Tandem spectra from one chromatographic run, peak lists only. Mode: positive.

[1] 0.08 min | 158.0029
55.9349 [78] 78.9972 [112] 97.0076 [428] 106.9920 [509] 125.0025 [999]
128.9507 [93] 135.9454 [45] 146.9614 [49] 153.9560 [26]

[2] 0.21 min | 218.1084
56.9654 [40] 72.0810 [123] 84.0809 [40] 84.9598 [272] 88.9527 [52]
102.9705 [46] 149.0123 [55] 162.9209 [53] 180.9307 [82] 182.9363 [55]
191.9415 [238] 192.9405 [43] 194.9436 [338] 195.9433 [41] 199.9970 [50]
200.1281 [999] 200.1651 [59] 200.9260 [81] 200.9466 [147] 201.1309 [65]
208.9261 [59] 218.1084 [593]

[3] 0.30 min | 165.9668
74.0239 [27] 84.9598 [26] 101.0084 [135] 102.0089 [27] 119.0190 [724]
120.0198 [156] 121.0163 [54] 124.0242 [78] 137.0295 [161] 138.0304 [39]
142.0350 [999] 143.0361 [271] 144.0321 [79] 160.0456 [169] 161.0468 [47]
165.9669 [24]

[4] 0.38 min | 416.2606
86.0951 [80] 132.1019 [27] 172.0819 [59] 257.1708 [47] 267.1552 [26]
275.1816 [35] 285.1653 [253] 286.1679 [20] 303.1760 [999] 304.1782 [103]
321.1867 [44]

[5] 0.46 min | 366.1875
158.0663 [29] 168.0502 [60] 176.0769 [41] 186.0612 [751] 187.0627 [59]
204.0718 [169] 239.1241 [138] 257.1346 [87] 267.1188 [999] 268.1212 [119]
285.1295 [46]

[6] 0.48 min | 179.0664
100.0757 [50] 115.0238 [38] 133.0346 [605] 134.0357 [40] 134.0964 [26]
138.0398 [34] 151.0453 [228] 156.0506 [999] 157.0522 [76] 174.0612 [219]

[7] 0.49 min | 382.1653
84.9597 [69] 120.0807 [23] 132.1021 [22] 143.1180 [36] 156.0331 [21]
174.0439 [43] 184.0281 [317] 189.1234 [45] 202.0387 [999] 203.0418 [31]
217.0921 [70] 220.0494 [128] 283.0962 [358] 284.1015 [21]

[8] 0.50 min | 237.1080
72.0811 [22] 114.0915 [20] 120.0808 [326] 122.0578 [20] 136.0756 [32]
146.0601 [94] 158.0664 [43] 174.0553 [23] 176.0767 [58] 192.1021 [29]
195.1120 [26] 196.0816 [50] 214.0925 [999] 215.0945 [103] 232.1031 [257]
233.1052 [25]

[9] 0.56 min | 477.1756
70.0655 [23] 72.0811 [29] 86.0966 [42] 89.0599 [62] 120.0807 [38]
133.0860 [32] 146.0124 [37] 164.0232 [74] 182.0497 [31] 200.0593 [33]
218.0699 [123] 228.0549 [49] 236.0807 [30] 258.0647 [276] 276.0752 [999]
277.0757 [47] 294.0858 [40] 329.1020 [23] 347.1121 [56] 388.1280 [25]
459.1645 [86] 477.1758 [290]

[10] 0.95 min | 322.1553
159.0281 [24] 277.0957 [50] 303.1410 [999] 304.1444 [285] 305.1463 [27]
322.1556 [161]

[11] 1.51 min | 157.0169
56.9652 [172] 69.0701 [38] 70.0653 [34] 72.0810 [45] 78.9972 [60]
84.0808 [47] 84.9597 [232] 86.0601 [41] 86.0964 [41] 97.0076 [357]
97.0648 [44] 102.9703 [48] 106.9919 [388] 111.9683 [71] 112.0756 [104]
112.1121 [54] 114.0549 [47] 125.0024 [999] 126.9554 [40] 128.1068 [35]
131.0396 [57] 145.0370 [49]

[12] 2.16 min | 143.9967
56.9652 [65] 71.0494 [20] 84.9597 [999] 98.0964 [30] 99.0440 [70]
102.9702 [223] 107.0253 [21] 120.9808 [94] 122.0191 [29]

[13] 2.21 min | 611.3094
259.1008 [20] 277.1104 [215] 289.1101 [92] 295.1210 [220] 307.1201 [288]
308.1245 [23] 313.1310 [367] 325.1316 [999] 326.1357 [57] 331.1424 [153]
343.1429 [874] 344.1465 [48] 361.1538 [92] 575.2896 [65] 593.2994 [117]
611.3100 [293]

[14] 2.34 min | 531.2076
72.0809 [27] 86.0965 [26] 393.2110 [30] 437.2355 [999] 438.2394 [92]
467.2469 [143] 531.2084 [161]

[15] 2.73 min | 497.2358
85.0648 [8] 113.0597 [6] 149.0390 [5] 163.0285 [13] 189.0443 [10]
193.0651 [23] 205.0910 [8] 207.0563 [14] 227.1044 [19] 233.0705 [33]
249.1172 [178] 249.1456 [6] 251.0802 [13] 277.0952 [23] 321.1147 [11]
371.2229 [6] 425.2681 [5] 438.2398 [16] 439.2418 [8] 443.2790 [8]
485.3026 [9] 497.2362 [999]

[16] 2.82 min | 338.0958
86.0964 [29] 91.0541 [70] 97.0077 [24] 197.0387 [61] 215.0494 [382]
271.1301 [96] 275.0154 [26] 315.0799 [375] 316.0840 [29] 333.0910 [999]
334.0944 [79] 338.0970 [26]

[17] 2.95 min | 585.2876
193.0653 [13] 233.0697 [20] 251.0797 [12] 277.0949 [12] 293.1431 [11]
321.1219 [6] 485.2991 [16] 526.2922 [47] 527.2964 [18] 585.2889 [999]

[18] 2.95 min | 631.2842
100.9907 [39] 119.0014 [52] 145.0169 [62] 163.0277 [275] 181.0381 [42]
189.0432 [240] 207.0539 [496] 233.0696 [762] 251.0800 [391] 259.0849 [85]
277.0953 [567] 303.1108 [105] 321.1218 [211] 347.1379 [82] 365.1483 [113]
391.1643 [62] 409.1746 [35] 453.2027 [37] 497.2293 [37] 541.2507 [80]
585.2795 [999] 586.2823 [127]

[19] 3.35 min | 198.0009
56.9653 [53] 67.0545 [21] 70.0654 [90] 81.0700 [46] 84.9598 [21]
95.0855 [49] 97.0076 [25] 106.9919 [84] 109.1012 [21] 124.0282 [24]
125.0025 [190] 137.1324 [31] 156.9743 [74] 157.0698 [35] 158.0029 [107]
166.0751 [24] 173.0118 [26] 174.9849 [999] 175.0265 [33] 176.0133 [53]
179.9903 [39] 198.0009 [369]

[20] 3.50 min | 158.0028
78.9971 [82] 97.0076 [428] 106.9919 [433] 125.0025 [999]

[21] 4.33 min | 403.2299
67.0544 [8] 81.0700 [13] 89.0598 [9] 90.0549 [14] 95.0854 [15]
107.0851 [8] 109.1011 [8] 121.1011 [8] 142.1228 [8] 156.1383 [366]
157.1419 [60] 202.1436 [235] 203.1471 [48] 277.2151 [10] 287.1463 [11]
295.2261 [48] 296.2302 [17] 403.2300 [999]

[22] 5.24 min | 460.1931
337.1113 [37] 373.1355 [205] 391.1464 [999] 392.1496 [76] 396.1516 [53]
409.1566 [100] 414.1622 [139]

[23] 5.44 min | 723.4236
335.2188 [143] 411.2505 [999] 412.2539 [102]

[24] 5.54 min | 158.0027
78.9971 [75] 97.0076 [420] 106.9919 [404] 112.1120 [36] 125.0025 [999]
148.0185 [21]

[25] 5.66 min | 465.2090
67.0546 [22] 81.0700 [40] 89.0596 [25] 91.0542 [31] 93.0698 [24]
95.0856 [37] 105.0698 [23] 109.1014 [28] 119.0853 [24] 133.1011 [23]
147.1165 [30] 227.2006 [65] 365.1427 [42] 383.1564 [64] 401.1664 [432]
402.1708 [45] 419.1766 [999] 420.1801 [113] 424.1824 [58] 437.1895 [117]
442.1931 [167] 460.2079 [49]

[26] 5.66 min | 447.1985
249.1845 [31] 365.1438 [110] 383.1559 [171] 392.1614 [187] 392.6630 [68]
401.1669 [997] 401.6685 [87] 402.1697 [85] 410.1720 [30] 419.1773 [999]
420.1808 [84] 424.1822 [23] 437.1876 [105] 442.1941 [36]

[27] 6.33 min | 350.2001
95.0855 [21] 309.1727 [146] 327.1842 [999] 328.1874 [87] 345.1952 [309]
346.1979 [26]

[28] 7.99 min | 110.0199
72.9373 [31] 77.9989 [83] 82.0652 [24] 86.0064 [30] 87.0041 [999]
88.0042 [73] 90.9476 [20] 96.0092 [115] 97.0095 [52]

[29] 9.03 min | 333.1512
62.9821 [60] 65.9349 [27] 96.0805 [36] 129.9872 [290] 149.0595 [68]
150.1885 [31] 160.9714 [38] 218.7684 [37] 227.2005 [79] 236.1244 [34]
286.8353 [36] 333.1517 [999]

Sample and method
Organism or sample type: Homo sapiens
Mass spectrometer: Q Exactive
Study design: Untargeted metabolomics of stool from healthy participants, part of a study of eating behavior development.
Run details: extract: ethanol-water (9:1); clinical group: healthy; method: C18 RP-UHPLC, Q Exactive, positive mode; material: stool
Title: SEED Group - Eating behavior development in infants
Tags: Metabolomics
